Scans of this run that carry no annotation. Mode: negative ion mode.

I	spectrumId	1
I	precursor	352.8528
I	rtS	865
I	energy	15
      mass       Int.
---------------------
  102.9496       0.17
  128.8719       0.18
  129.9011       0.15
  130.8884       0.40
  131.8981       0.62
  132.9056       0.25
  147.9106       0.39
  149.9107       0.30
  150.9104       0.25
  151.9235       0.19
  167.9224       0.37
  174.8762       0.60
  194.9060       0.17
  195.9127       0.42
  197.9100       0.33
  205.8516       0.19
  206.8490       1.00
  218.8636       0.14
  220.8310       0.18
  247.8148       0.19
  249.8511       0.22
  276.8305       0.16
  287.8342       0.19
  288.8927       0.23
$$$$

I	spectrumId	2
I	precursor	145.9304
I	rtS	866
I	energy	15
      mass       Int.
---------------------
   52.6451       1.00
   57.6792       0.51
$$$$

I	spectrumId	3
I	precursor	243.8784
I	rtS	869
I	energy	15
      mass       Int.
---------------------
  130.9618       0.42
  147.8885       0.53
  166.8665       0.58
  183.8880       0.58
  207.8556       0.60
  207.8611       0.58
  225.8704       1.00
  228.8567       0.47
$$$$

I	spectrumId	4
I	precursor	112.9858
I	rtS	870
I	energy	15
      mass       Int.
---------------------
   75.9314       1.00
$$$$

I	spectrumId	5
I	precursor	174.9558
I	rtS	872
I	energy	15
      mass       Int.
---------------------
   86.9751       1.00
$$$$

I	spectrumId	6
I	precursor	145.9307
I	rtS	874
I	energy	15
      mass       Int.
---------------------
   62.3599       0.86
   86.4369       0.69
  101.8606       0.93
  105.8234       0.57
  115.4750       0.69
  134.4754       1.00
$$$$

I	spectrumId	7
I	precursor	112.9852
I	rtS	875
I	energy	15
      mass       Int.
---------------------
   62.0517       1.00
$$$$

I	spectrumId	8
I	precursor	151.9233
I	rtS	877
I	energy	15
      mass       Int.
---------------------
  118.9397       1.00
$$$$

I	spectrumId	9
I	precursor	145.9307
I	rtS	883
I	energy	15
      mass       Int.
---------------------
   74.7470       1.00
  116.4910       0.54
  137.7140       0.81
$$$$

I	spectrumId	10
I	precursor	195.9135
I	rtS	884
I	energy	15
      mass       Int.
---------------------
  160.8996       1.00
$$$$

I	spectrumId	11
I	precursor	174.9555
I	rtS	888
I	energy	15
      mass       Int.
---------------------
   86.3953       0.50
  114.5700       0.78
  118.9648       0.53
  130.9647       0.56
  153.7626       1.00
$$$$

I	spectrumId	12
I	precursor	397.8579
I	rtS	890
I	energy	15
      mass       Int.
---------------------
  105.9284       0.34
  146.9266       1.00
  147.8945       0.50
  150.9187       0.43
  178.0534       0.66
  187.0037       0.48
  187.0108       0.50
  196.8989       0.50
  207.8552       0.68
  210.8705       0.36
  220.8814       0.48
  260.8809       0.70
  261.8506       0.66
  264.8417       0.59
  286.8439       0.43
  287.8502       0.73
  288.8285       0.36
  363.8076       0.43
$$$$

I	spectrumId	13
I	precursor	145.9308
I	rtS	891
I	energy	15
      mass       Int.
---------------------
   50.0456       1.00
$$$$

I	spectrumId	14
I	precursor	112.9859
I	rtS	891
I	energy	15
      mass       Int.
---------------------
   99.9254       1.00
$$$$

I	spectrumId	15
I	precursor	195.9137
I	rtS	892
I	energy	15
      mass       Int.
---------------------
  149.9036       1.00
$$$$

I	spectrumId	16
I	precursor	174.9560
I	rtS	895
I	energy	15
      mass       Int.
---------------------
  102.9709       1.00
  123.4929       0.68
  130.9647       0.75
$$$$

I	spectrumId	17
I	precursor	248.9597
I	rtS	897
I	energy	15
      mass       Int.
---------------------
   98.9652       0.69
  147.8911       0.37
  148.8889       0.49
  183.8697       0.80
  187.8824       1.00
$$$$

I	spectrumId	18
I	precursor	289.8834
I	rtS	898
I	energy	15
      mass       Int.
---------------------
  128.9895       0.21
  133.8935       0.33
  147.8899       0.51
  149.8904       0.21
  156.9354       0.41
  191.8592       0.36
  191.8653       0.27
  207.8584       0.29
  207.8647       0.39
  209.8739       1.00
  225.8692       0.20
  227.8581       0.20
  227.8837       0.79
  228.8752       0.18
  228.8867       0.20
  229.8461       0.34
  232.9930       0.39
  245.8698       0.25
$$$$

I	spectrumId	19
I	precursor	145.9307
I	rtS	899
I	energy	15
      mass       Int.
---------------------
   60.4951       1.00
   73.6965       0.38
   98.7819       0.68
  103.0069       0.22
  127.3548       0.52
$$$$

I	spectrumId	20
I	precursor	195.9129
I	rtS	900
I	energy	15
      mass       Int.
---------------------
  176.8959       1.00
$$$$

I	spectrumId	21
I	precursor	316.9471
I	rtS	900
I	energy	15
      mass       Int.
---------------------
  112.9857       0.69
  112.9911       0.10
  136.9229       0.66
  147.8937       0.31
  182.9139       0.29
  208.8656       0.38
  208.8701       0.14
  208.9308       0.32
  227.8809       1.00
  228.8948       0.29
  229.8935       0.19
  248.9071       0.51
  273.8826       0.19
  280.7986       0.21
  299.3488       0.36
$$$$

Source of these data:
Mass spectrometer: Waters SYNAPT G2-S
